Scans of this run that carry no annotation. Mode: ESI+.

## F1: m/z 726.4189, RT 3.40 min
[70.0675,20]
[86.0985,25]
[115.0889,17]
[129.1049,37]
[130.0527,38]
[147.0790,55]
[156.0798,35]
[169.1367,100]
[173.1308,17]
[183.1535,17]
[185.1689,88]
[197.1324,56]
[198.1291,27]
[213.1643,47]
[226.1231,83]
[233.1325,19]
[354.2204,48]
[356.2000,20]
[357.2204,17]
[425.2599,61]
[524.3311,48]
[621.3847,23]

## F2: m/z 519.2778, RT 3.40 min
[70.0671,11]
[84.0471,11]
[84.0828,12]
[86.0987,21]
[110.0736,100]
[129.0686,13]
[129.1045,36]
[136.0782,20]
[156.0801,50]
[171.0795,29]
[187.1113,19]
[189.0902,35]
[217.0863,36]
[223.1597,22]
[226.1228,16]
[229.1221,11]
[244.0966,15]
[251.1554,26]
[253.1702,11]
[343.1685,14]
[365.1996,15]
[494.2452,17]

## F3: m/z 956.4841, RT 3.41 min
[129.1051,27]
[173.1316,43]
[201.1271,34]
[215.1429,43]
[218.1181,18]
[226.1233,38]
[243.1394,56]
[354.2213,65]
[425.2604,32]
[428.2600,17]
[503.2571,20]
[524.3307,41]
[730.4244,35]
[732.4478,78]
[732.9484,54]
[733.4522,23]
[781.9825,100]
[782.4838,72]
[782.9855,31]
[843.5109,43]
[844.5145,16]
[956.4819,30]

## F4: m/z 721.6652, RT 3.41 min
[70.0675,20]
[84.0465,23]
[86.0988,16]
[101.0732,32]
[129.1051,45]
[169.1369,22]
[173.1319,100]
[183.1532,18]
[198.1282,19]
[200.1071,73]
[201.0914,79]
[201.1271,46]
[216.1018,21]
[216.1390,20]
[218.1181,40]
[226.1233,62]
[354.2212,53]
[425.2598,40]
[470.7859,20]
[524.3290,33]
[643.3911,17]
[706.3758,19]

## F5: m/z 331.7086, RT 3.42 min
[86.0983,49]
[110.0255,22]
[112.0888,24]
[113.1093,30]
[115.0886,13]
[120.0829,42]
[141.1047,64]
[155.1203,34]
[166.0891,35]
[175.1218,60]
[183.1160,17]
[183.1402,18]
[185.1063,16]
[200.1426,22]
[253.1702,60]
[263.1438,18]
[271.1815,14]
[288.2079,100]
[289.2111,14]
[305.1663,66]
[322.1929,92]
[323.1955,14]

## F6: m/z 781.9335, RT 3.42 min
[86.0985,26]
[136.0778,97]
[181.1004,48]
[229.0970,35]
[239.1542,32]
[240.1386,36]
[243.1126,35]
[257.1653,33]
[268.1703,43]
[276.1393,50]
[277.1239,48]
[292.1342,100]
[294.1494,41]
[357.1580,33]
[381.2563,46]
[420.1956,50]
[635.3599,27]
[699.3932,34]
[699.8938,32]
[773.4200,31]
[773.9229,30]
[781.9330,61]

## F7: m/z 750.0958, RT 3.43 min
[169.1363,88]
[185.1680,100]
[197.1320,49]
[198.1292,17]
[200.1064,50]
[201.0906,52]
[213.1634,51]
[218.1174,39]
[226.1225,53]
[233.1318,15]
[310.2181,24]
[354.2197,47]
[356.1992,15]
[425.2584,52]
[428.2582,15]
[496.3328,15]
[524.3287,55]
[525.3312,16]
[621.3829,25]
[706.3738,21]
[706.8751,16]
[720.4530,22]

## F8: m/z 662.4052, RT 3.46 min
[116.0717,6]
[120.0818,24]
[129.1027,6]
[136.0767,20]
[141.1042,5]
[169.0987,8]
[200.1409,15]
[207.1150,24]
[217.1355,5]
[227.1057,8]
[228.1365,14]
[235.1100,39]
[236.1137,5]
[279.1367,11]
[283.1469,10]
[305.1642,6]
[344.1852,20]
[382.1801,20]
[515.3354,20]
[516.3384,6]
[659.3474,6]
[662.4050,100]

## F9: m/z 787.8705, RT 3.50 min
[70.0658,3]
[136.0753,21]
[183.1490,5]
[203.1023,100]
[204.1053,10]
[211.1436,3]
[268.1655,4]
[274.1390,7]
[299.1383,35]
[300.1420,7]
[327.1335,40]
[328.1365,8]
[351.2025,4]
[369.2132,5]
[426.2018,10]
[497.2706,8]
[660.3337,5]

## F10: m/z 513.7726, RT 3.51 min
[70.0658,5]
[86.0970,4]
[110.0714,7]
[120.0806,7]
[136.0751,100]
[137.0784,9]
[155.0808,17]
[156.0767,34]
[157.1330,5]
[183.1488,12]
[185.1278,5]
[207.1126,5]
[217.1334,25]
[218.1363,4]
[235.1432,14]
[245.1277,8]
[252.1336,8]
[329.1489,7]
[337.2224,18]
[365.2182,9]
[366.2149,10]
[423.2334,10]

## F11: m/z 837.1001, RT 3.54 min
[86.0966,43]
[129.1011,74]
[136.0743,40]
[200.1388,27]
[228.1322,69]
[229.0916,31]
[233.1263,85]
[243.1069,68]
[261.1216,100]
[325.1487,28]
[342.1742,50]
[357.1484,39]
[359.2005,37]
[390.1739,32]
[424.1809,56]
[470.2324,47]
[495.2190,34]
[600.2689,30]
[617.2983,46]
[759.8981,89]
[760.4008,61]
[837.0992,45]

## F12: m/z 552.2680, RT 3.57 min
[84.0438,4]
[101.0699,5]
[119.0478,4]
[136.0740,100]
[137.0770,10]
[141.0640,4]
[165.0524,12]
[182.0789,17]
[183.1473,25]
[211.1413,14]
[247.1046,10]
[268.1628,15]
[269.1202,4]
[292.1255,11]
[293.1108,15]
[299.1357,55]
[300.1388,11]
[327.1304,27]
[328.1342,6]
[351.1982,12]
[369.2101,6]
[426.1975,5]

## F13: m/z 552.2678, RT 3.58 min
[70.0654,3]
[84.0441,4]
[101.0701,5]
[136.0740,100]
[137.0768,10]
[141.0635,4]
[165.0525,12]
[182.0792,16]
[183.1472,24]
[197.1264,4]
[211.1418,14]
[247.1047,9]
[268.1626,14]
[292.1262,10]
[293.1110,13]
[299.1357,49]
[300.1391,9]
[327.1302,24]
[328.1328,4]
[351.1986,12]
[369.2100,6]
[426.1975,4]

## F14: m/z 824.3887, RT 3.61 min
[120.0791,9]
[195.1103,6]
[212.1360,4]
[216.0956,4]
[226.1159,12]
[234.1047,4]
[278.1467,6]
[296.1570,7]
[314.1315,5]
[323.1674,12]
[331.1570,31]
[332.1605,5]
[367.2285,5]
[395.2245,11]
[428.2087,100]
[429.2116,23]
[526.2635,10]
[580.7495,6]
[673.3292,5]
[685.8168,7]
[686.3160,6]
[798.3256,5]

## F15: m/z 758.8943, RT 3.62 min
[169.1316,7]
[197.1259,6]
[199.1054,6]
[217.1303,16]
[227.0997,22]
[229.1156,5]
[245.1248,12]
[247.1255,4]
[268.1626,10]
[326.1671,8]
[344.1775,100]
[345.1803,17]
[387.2344,4]
[415.2281,4]
[471.2182,4]
[491.2440,7]
[588.2952,36]
[589.2979,13]
[659.3293,3]
[758.8930,5]

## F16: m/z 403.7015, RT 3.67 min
[70.0649,14]
[103.0523,4]
[120.0786,100]
[121.0820,10]
[136.0732,4]
[141.0995,15]
[148.0580,3]
[169.0941,15]
[217.1298,27]
[219.1453,48]
[220.1488,7]
[222.1236,3]
[227.0990,4]
[245.1098,39]
[246.1138,5]
[247.1398,31]
[248.1427,5]
[296.1546,3]
[300.1646,7]
[316.1602,3]
[318.1756,8]
[321.1905,4]

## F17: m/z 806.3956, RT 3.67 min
[120.0787,7]
[169.0941,6]
[217.1299,14]
[219.1454,8]
[245.1097,100]
[246.1130,12]
[247.1396,11]
[288.1658,4]
[296.1557,4]
[316.1606,9]
[318.1760,9]
[392.1766,10]
[415.2274,7]
[489.2264,44]
[490.2298,13]
[534.2985,6]
[560.2622,16]
[561.2648,5]
[562.2919,10]
[563.2960,4]
[806.3954,18]

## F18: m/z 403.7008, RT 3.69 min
[70.0650,16]
[103.0528,4]
[120.0786,100]
[121.0813,10]
[136.0729,14]
[141.0992,16]
[148.0585,3]
[153.0986,3]
[169.0936,14]
[217.1292,23]
[218.1321,3]
[219.1451,45]
[220.1488,7]
[222.1218,3]
[245.1092,35]
[246.1122,3]
[247.1393,29]
[248.1418,5]
[300.1651,7]
[318.1758,8]
[321.1901,5]

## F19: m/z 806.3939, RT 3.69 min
[120.0784,8]
[169.0942,6]
[217.1293,15]
[219.1449,8]
[245.1091,100]
[246.1124,12]
[247.1392,12]
[288.1657,3]
[296.1550,3]
[316.1597,8]
[318.1755,9]
[392.1758,10]
[415.2263,6]
[489.2255,39]
[490.2285,11]
[534.2975,5]
[560.2613,14]
[561.2637,4]
[562.2914,8]
[563.2947,3]
[806.3934,14]

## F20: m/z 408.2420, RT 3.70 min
[72.0807,4]
[86.0951,7]
[120.0784,22]
[129.0980,3]
[136.0727,100]
[137.0771,12]
[146.1143,14]
[164.0704,3]
[219.1439,4]
[235.1394,19]
[277.1490,3]

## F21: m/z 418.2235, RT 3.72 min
[84.0433,10]
[86.0950,14]
[102.0537,3]
[129.0629,4]
[132.0991,11]
[136.0728,100]
[137.0752,8]
[171.1090,6]
[193.0933,8]
[197.1242,11]
[215.1338,4]
[221.0873,4]
[242.1451,5]
[243.1292,15]
[249.1547,5]
[334.1696,12]

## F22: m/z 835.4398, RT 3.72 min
[136.0727,65]
[240.0934,18]
[242.1450,18]
[243.1293,34]
[249.1543,9]
[258.1031,14]
[260.1551,27]
[334.1695,88]
[335.1725,18]
[371.1851,26]
[372.1730,13]
[389.1955,20]
[419.2568,21]
[447.2515,19]
[463.2097,25]
[502.2774,9]
[548.2979,15]
[576.2919,34]
[577.2950,12]
[704.3472,27]
[705.3484,12]
[835.4394,100]

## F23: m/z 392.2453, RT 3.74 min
[86.0949,16]
[120.0779,100]
[121.0810,9]
[233.1593,24]
[234.1621,4]
[245.1802,7]

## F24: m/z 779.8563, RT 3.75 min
[120.0779,26]
[136.0723,26]
[157.0936,15]
[166.0824,12]
[183.1446,11]
[185.0874,27]
[211.1390,8]
[233.1591,86]
[234.1625,9]
[235.1382,26]
[245.1799,19]
[253.1125,22]
[261.1533,81]
[262.1567,10]
[263.1328,13]
[350.1631,100]
[351.1664,22]
[369.2059,9]
[392.2453,43]
[421.1976,9]
[497.2605,14]
[660.3192,9]

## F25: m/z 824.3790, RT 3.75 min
[120.0778,15]
[195.1080,8]
[226.1128,20]
[233.1596,10]
[261.1529,7]
[278.1429,11]
[296.1520,12]
[323.1642,18]
[331.1535,34]
[345.1696,7]
[367.2248,8]
[395.2192,15]
[428.2039,100]
[429.2059,24]
[430.2034,7]
[442.2197,25]
[526.2563,14]
[580.7423,8]
[673.3194,7]
[685.8083,10]
[686.3080,7]
[798.3163,7]

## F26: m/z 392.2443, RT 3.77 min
[86.0947,17]
[103.0517,3]
[120.0776,100]
[121.0806,11]
[233.1586,19]
[245.1794,6]

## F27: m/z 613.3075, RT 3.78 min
[70.0643,8]
[120.0774,100]
[121.0807,10]
[129.0984,20]
[141.0983,17]
[169.0925,19]
[186.1189,9]
[199.1026,17]
[217.1276,32]
[218.1307,5]
[219.1432,73]
[220.1457,11]
[227.0968,37]
[240.1268,7]
[245.1215,15]
[247.1374,35]
[248.1399,6]
[262.0963,7]
[316.1576,5]
[326.1631,16]
[374.1605,6]
[462.2233,6]

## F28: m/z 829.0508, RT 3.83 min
[120.0773,19]
[136.0722,14]
[195.1080,14]
[212.1353,10]
[226.1127,27]
[231.0904,9]
[278.1434,13]
[292.1239,9]
[296.1543,12]
[323.1635,23]
[345.1692,36]
[367.2256,12]
[377.2097,9]
[395.2190,19]
[428.2052,16]
[429.2082,8]
[442.2188,100]
[443.2217,25]
[456.2023,10]
[526.2578,16]
[580.7415,11]
[685.8057,9]

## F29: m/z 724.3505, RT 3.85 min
[86.0946,19]
[132.0983,17]
[169.1290,58]
[187.1394,17]
[197.1234,49]
[215.1335,23]
[216.0919,16]
[217.1278,14]
[233.1434,100]
[285.1118,18]
[326.1628,73]
[327.1634,20]
[328.1586,15]
[346.1666,16]
[457.1955,15]
[475.2063,24]
[542.7367,29]
[543.2386,22]
[551.7422,18]
[570.2769,21]
[658.8054,14]
[671.3229,18]

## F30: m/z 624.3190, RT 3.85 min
[110.0685,7]
[116.0674,10]
[171.0720,4]
[183.1447,4]
[189.0820,6]
[217.0762,11]
[477.9763,4]
[494.2234,3]
[539.9915,11]
[558.0016,4]
[622.0128,100]

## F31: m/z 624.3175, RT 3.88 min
[110.0683,8]
[116.0671,15]
[171.0715,5]
[183.1446,4]
[189.0816,8]
[211.1379,4]
[217.0753,14]
[251.1429,4]
[316.1422,3]
[365.1831,3]
[477.9753,4]
[494.2216,4]
[539.9905,11]
[558.0009,4]
[607.3036,3]
[622.0111,100]

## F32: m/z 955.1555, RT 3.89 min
[86.0940,68]
[129.0982,66]
[147.0720,64]
[200.1343,51]
[228.1275,80]
[233.1206,93]
[243.1020,88]
[245.1770,57]
[260.1526,65]
[261.1163,100]
[332.1875,63]
[342.1687,83]
[357.1429,77]
[359.1931,75]
[390.1666,49]
[424.1755,49]
[470.2221,86]
[504.2057,47]
[600.2616,57]
[617.2849,85]
[937.4896,57]
[955.1573,97]

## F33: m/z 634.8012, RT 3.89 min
[70.0643,9]
[86.0944,5]
[120.0772,4]
[136.0718,8]
[228.1276,9]
[229.0862,6]
[233.1224,12]
[243.1021,12]
[261.1149,6]
[279.1259,100]
[280.1287,17]
[340.1154,5]
[342.1667,7]
[357.1419,10]
[359.1940,7]
[390.1668,6]
[470.2222,9]
[487.1795,4]
[504.2060,7]
[600.2604,7]
[617.2853,11]
[618.2900,5]

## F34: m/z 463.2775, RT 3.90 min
[86.0942,20]
[120.0770,100]
[121.0801,10]
[132.0978,3]
[191.1119,83]
[192.1153,12]
[219.1058,33]
[220.1089,5]
[233.1574,10]
[245.1782,19]
[261.1511,3]

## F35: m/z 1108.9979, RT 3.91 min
[183.1433,13]
[211.1376,20]
[212.0963,32]
[316.1401,8]
[318.1714,6]
[413.1902,6]
[415.2212,75]
[416.2242,18]
[422.2269,10]
[527.2292,9]
[546.2573,8]
[737.3599,8]
[845.3836,14]
[845.8859,11]
[846.3856,6]
[950.9288,50]
[951.4305,45]
[951.9318,26]
[952.4329,12]
[1006.4554,6]
[1007.4634,7]
[1108.9983,100]

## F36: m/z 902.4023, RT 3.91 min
[120.0771,12]
[136.0714,5]
[199.1014,6]
[207.1063,9]
[227.0956,19]
[235.1003,33]
[236.1033,4]
[243.1265,5]
[261.1349,4]
[283.1352,7]
[337.1448,4]
[340.1763,3]
[358.1864,100]
[359.1894,19]
[382.1646,46]
[383.1676,12]
[517.2285,6]
[521.2445,19]
[522.2478,5]
[545.2224,9]
[546.2256,3]
[902.4014,13]

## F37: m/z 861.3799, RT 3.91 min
[120.0771,4]
[136.0712,18]
[157.0922,10]
[166.0808,5]
[183.1435,5]
[185.0864,23]
[211.1377,4]
[253.1104,16]
[268.1570,5]
[299.1299,40]
[300.1329,8]
[327.1239,52]
[328.1269,11]
[332.1504,5]
[350.1602,100]
[351.1635,21]
[369.2018,6]
[421.1949,9]
[426.1894,15]
[427.1921,4]
[497.2568,9]
[660.3155,6]

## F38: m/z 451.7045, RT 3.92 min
[70.0634,8]
[84.0424,4]
[86.0943,11]
[120.0770,55]
[121.0812,4]
[132.0972,15]
[136.0712,100]
[137.0739,13]
[141.0986,4]
[169.0928,6]
[197.1217,5]
[199.1008,18]
[207.1057,60]
[208.1098,9]
[227.0952,14]
[235.1006,42]
[236.1038,6]
[243.1261,10]
[283.1347,18]
[332.1499,4]
[358.1842,6]
[382.1645,10]

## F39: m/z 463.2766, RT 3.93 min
[86.0940,23]
[120.0766,100]
[121.0802,9]
[132.0972,4]
[191.1116,77]
[192.1143,11]
[219.1053,28]
[220.1076,4]
[233.1575,9]
[245.1771,15]

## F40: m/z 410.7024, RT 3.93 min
[70.0636,14]
[103.0504,4]
[120.0767,100]
[121.0801,11]
[141.0970,13]
[144.0602,8]
[162.0703,12]
[169.0912,14]
[217.1261,26]
[218.1288,4]
[219.1418,48]
[220.1450,8]
[241.1098,4]
[245.1198,9]
[247.1351,25]
[248.1387,5]
[259.1202,31]
[260.1226,4]
[296.1501,4]
[300.1618,8]
[316.1540,4]
[318.1700,6]

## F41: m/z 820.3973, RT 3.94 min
[120.0766,6]
[169.0917,5]
[217.1264,12]
[219.1418,6]
[245.1198,9]
[247.1356,9]
[259.1202,100]
[260.1235,14]
[288.1611,3]
[296.1505,3]
[316.1550,7]
[318.1706,8]
[406.1838,8]
[415.2204,6]
[503.2335,33]
[504.2364,10]
[534.2899,6]
[562.2836,9]
[563.2868,4]
[574.2682,11]
[575.2715,4]
[820.3968,15]

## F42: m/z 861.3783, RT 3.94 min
[70.0636,5]
[120.0764,6]
[136.0707,23]
[157.0913,11]
[166.0806,6]
[183.1431,6]
[185.0855,27]
[253.1095,19]
[268.1560,6]
[299.1286,43]
[300.1333,9]
[327.1227,53]
[328.1258,11]
[332.1481,5]
[350.1595,100]
[351.1633,21]
[369.2016,7]
[421.1935,10]
[426.1891,14]
[427.1914,5]
[497.2560,8]
[660.3117,6]

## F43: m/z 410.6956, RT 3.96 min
[70.0632,13]
[120.0747,100]
[121.0771,8]
[141.0953,16]
[144.0575,6]
[145.0212,28]
[147.0366,40]
[149.0507,6]
[162.0670,11]
[169.0883,12]
[177.0457,77]
[178.0482,9]
[217.1236,24]
[218.1087,5]
[219.1380,39]
[245.1137,8]
[247.1320,24]
[259.1147,26]
[265.1426,5]
[300.1523,6]
[318.1664,5]
[321.1794,6]

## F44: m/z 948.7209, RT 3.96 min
[129.0953,54]
[136.0682,79]
[147.0688,54]
[233.1165,84]
[260.1477,47]
[261.1104,92]
[292.1138,72]
[420.1662,43]
[424.1647,53]
[464.7436,49]
[495.1973,42]
[635.3198,55]
[699.3447,100]
[699.8457,75]
[772.8762,56]
[773.3765,48]
[815.4028,48]
[829.4150,42]
[928.4748,70]
[936.9723,53]
[937.4701,64]
[937.9700,42]

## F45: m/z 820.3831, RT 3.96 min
[120.0744,11]
[169.0885,6]
[217.1223,13]
[219.1378,7]
[245.1157,10]
[247.1305,10]
[259.1157,100]
[260.1188,14]
[296.1454,7]
[316.1493,8]
[318.1651,8]
[331.1456,7]
[406.1771,7]
[415.2122,6]
[428.1919,19]
[429.1938,5]
[503.2249,29]
[504.2268,8]
[534.2814,5]
[562.2753,6]
[574.2573,10]
[820.3800,15]

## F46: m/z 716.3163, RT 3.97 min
[70.0627,13]
[136.0688,57]
[159.0838,14]
[182.0716,12]
[228.1217,16]
[233.1168,100]
[234.1196,17]
[243.0970,16]
[261.1104,64]
[262.1139,12]
[342.1607,15]
[345.1276,40]
[357.1345,20]
[359.1853,14]
[442.1747,86]
[443.1785,27]
[470.2120,16]
[504.1948,15]
[600.2469,16]
[617.2723,28]
[618.2752,12]
[702.2786,14]

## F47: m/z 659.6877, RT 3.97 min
[86.0925,15]
[101.0660,17]
[129.0958,88]
[130.0582,33]
[159.0836,100]
[160.0867,15]
[200.1291,30]
[204.1029,12]
[231.1585,23]
[298.1036,21]
[315.1297,21]
[439.7237,55]
[440.2251,29]
[496.2633,34]
[496.7644,19]
[539.2852,34]
[539.7859,18]
[595.8243,31]
[596.3250,25]
[616.8289,15]
[652.3627,20]
[652.8643,18]

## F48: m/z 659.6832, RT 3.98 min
[86.0921,15]
[101.0653,18]
[129.0947,87]
[130.0573,31]
[159.0824,100]
[200.1276,28]
[204.1015,12]
[231.1568,22]
[298.1018,19]
[315.1277,20]
[425.7240,12]
[439.7209,55]
[440.2220,25]
[496.2596,32]
[496.7605,18]
[539.2812,29]
[539.7828,18]
[595.8196,28]
[596.3207,21]
[616.8248,14]
[652.3578,18]
[652.8597,15]

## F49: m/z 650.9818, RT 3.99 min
[70.0621,9]
[86.0919,8]
[120.0740,100]
[121.0775,9]
[129.0947,20]
[141.0938,14]
[169.0873,18]
[186.1128,7]
[197.1164,6]
[199.0961,15]
[217.1209,34]
[219.1365,78]
[220.1398,11]
[227.0894,38]
[240.1203,5]
[243.1193,10]
[245.1145,15]
[247.1295,42]
[248.1329,8]
[318.1636,6]
[326.1527,20]
[515.3198,5]

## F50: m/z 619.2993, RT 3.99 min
[120.0738,78]
[141.0942,11]
[169.0875,13]
[199.0962,11]
[204.1224,16]
[217.1210,33]
[219.1366,100]
[220.1393,16]
[227.0897,41]
[245.1143,22]
[247.1298,57]
[248.1328,9]
[318.1634,10]
[326.1522,33]
[351.1830,25]
[450.2450,13]
[460.7211,16]
[461.2224,10]
[473.2122,11]
[496.2377,12]
[496.7400,8]
[539.9748,18]

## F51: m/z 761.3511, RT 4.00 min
[120.0737,42]
[159.1040,31]
[226.1053,29]
[269.0909,38]
[295.1239,41]
[323.1529,60]
[363.1555,25]
[380.1501,40]
[392.1705,100]
[397.1412,39]
[410.1789,44]
[485.2123,48]
[485.7131,28]
[533.7358,25]
[632.7781,26]
[640.3294,47]
[673.3018,45]
[682.3111,42]
[682.8117,32]
[747.8268,45]
[748.3309,39]
[759.2928,27]

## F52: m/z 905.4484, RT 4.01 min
[120.0769,5]
[217.1266,11]
[219.1421,5]
[227.0954,15]
[245.1202,11]
[247.1342,9]
[316.1555,8]
[318.1712,9]
[344.1711,100]
[345.1737,18]
[415.2208,8]
[471.2090,6]
[491.2362,10]
[534.2905,8]
[562.2846,14]
[563.2872,5]
[588.2843,67]
[589.2872,24]
[590.2899,4]
[659.3198,21]
[660.3225,8]
[905.4485,37]

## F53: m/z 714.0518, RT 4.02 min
[86.0942,12]
[101.0680,16]
[129.0979,94]
[130.0609,31]
[136.0711,18]
[159.0865,100]
[160.0895,12]
[200.1331,30]
[204.1068,13]
[207.1061,13]
[231.1626,25]
[242.1421,11]
[298.1091,23]
[315.1353,29]
[363.1911,12]
[439.7329,13]
[620.8238,56]
[621.3255,40]
[621.8260,15]
[677.3631,51]
[677.8654,43]
[678.3666,19]

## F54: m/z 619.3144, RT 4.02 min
[120.0766,96]
[169.0907,15]
[169.1273,16]
[199.1014,13]
[204.1271,15]
[217.1261,37]
[219.1422,100]
[220.1460,15]
[227.0954,49]
[245.1197,24]
[247.1358,60]
[326.1607,37]
[351.1911,25]
[393.9557,17]
[413.9646,14]
[455.9720,17]
[460.7318,17]
[473.2234,13]
[475.9778,20]
[477.9730,35]
[539.9886,86]
[557.9971,31]

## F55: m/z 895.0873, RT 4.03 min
[120.0770,18]
[159.1077,16]
[187.1021,14]
[226.1110,15]
[295.1306,19]
[323.1618,43]
[392.1801,71]
[395.2158,24]
[410.1906,40]
[491.2460,32]
[526.2540,24]
[543.2957,14]
[580.7383,16]
[601.3157,89]
[602.3192,22]
[640.3465,100]
[641.3486,34]
[673.3149,17]
[685.8036,22]
[686.3030,18]
[882.9084,20]
[883.4104,18]

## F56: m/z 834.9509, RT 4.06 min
[136.0741,72]
[169.1317,24]
[181.0952,44]
[197.1265,22]
[229.1522,67]
[258.1053,15]
[264.1319,12]
[275.0999,19]
[292.1263,100]
[293.1290,17]
[310.2096,11]
[421.1677,65]
[422.1710,15]
[617.2875,12]
[624.8707,34]
[625.3718,28]
[625.8741,12]
[686.3915,10]
[689.3912,12]
[689.8909,10]
[730.3707,17]
[834.9501,83]

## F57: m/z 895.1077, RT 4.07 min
[120.0791,19]
[159.1112,19]
[187.1058,13]
[212.1366,13]
[226.1157,16]
[295.1374,21]
[296.1573,16]
[323.1682,49]
[392.1893,66]
[393.1909,18]
[395.2249,25]
[410.1996,43]
[491.2564,31]
[526.2631,24]
[543.3072,13]
[640.3599,100]
[641.3628,37]
[673.3305,16]
[685.8171,24]
[686.3188,16]
[882.9266,20]
[883.4265,20]

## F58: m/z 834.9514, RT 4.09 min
[136.0742,73]
[169.1319,26]
[181.0954,46]
[197.1266,22]
[229.1526,65]
[258.1061,15]
[264.1319,12]
[275.1007,19]
[292.1266,100]
[293.1296,16]
[310.2096,11]
[421.1682,62]
[422.1720,14]
[617.2870,11]
[624.8710,32]
[625.3725,23]
[625.8738,10]
[686.3923,10]
[689.3911,10]
[689.8932,9]
[730.3699,13]
[834.9519,63]

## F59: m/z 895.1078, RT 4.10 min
[101.0703,20]
[315.1424,62]
[323.1690,28]
[339.2001,18]
[355.2312,100]
[392.1892,41]
[410.2000,26]
[414.2103,24]
[426.1743,20]
[443.2001,28]
[491.2564,20]
[541.3085,34]
[545.3047,29]
[556.2831,16]
[640.3619,66]
[641.3663,26]
[655.3517,21]
[669.3664,59]
[673.3498,17]
[768.4344,71]
[769.4354,18]
[784.4219,16]

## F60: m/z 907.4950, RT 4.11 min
[217.1317,13]
[227.1006,32]
[245.1263,14]
[265.1521,7]
[268.1631,13]
[326.1685,37]
[327.1715,6]
[387.2358,7]
[415.2303,6]
[471.2198,15]
[473.2346,6]
[491.2460,100]
[492.2489,27]
[570.2873,16]
[638.3116,6]
[641.3235,6]
[735.3648,72]
[736.3677,33]
[737.3713,7]
[740.3911,16]
[741.3945,7]
[905.4684,46]

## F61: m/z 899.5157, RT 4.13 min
[217.1317,16]
[227.1004,34]
[245.1258,15]
[268.1627,13]
[315.1423,41]
[326.1683,40]
[355.2310,62]
[414.2100,15]
[426.1739,14]
[443.2001,17]
[471.2192,17]
[491.2458,100]
[541.3084,21]
[545.3034,16]
[570.2867,17]
[655.3502,13]
[669.3665,29]
[735.3651,65]
[740.3913,14]
[768.4336,34]
[769.4371,16]
[899.5158,52]

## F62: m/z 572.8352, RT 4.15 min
[70.0651,9]
[110.0701,20]
[129.1010,4]
[136.0746,4]
[164.1159,4]
[183.1479,6]
[201.1220,11]
[223.1544,7]
[229.1187,14]
[229.1525,100]
[230.1554,14]
[244.0900,4]
[251.1475,11]
[343.1585,26]
[365.1907,9]
[428.2462,6]
[456.2429,8]
[478.2710,5]
[494.2323,5]
[548.2761,5]
[565.3043,21]
[566.3072,7]

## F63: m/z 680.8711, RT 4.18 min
[70.0655,4]
[110.0703,7]
[171.0748,4]
[183.1475,3]
[189.0850,7]
[217.0801,16]
[229.1528,100]
[230.1557,15]
[251.1478,6]
[316.1475,5]
[365.1904,4]
[445.1890,3]
[461.2839,3]
[494.2313,4]
[559.2309,5]
[607.3146,4]
[672.3136,6]

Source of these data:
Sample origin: Mus musculus
Mass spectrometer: impact
Method: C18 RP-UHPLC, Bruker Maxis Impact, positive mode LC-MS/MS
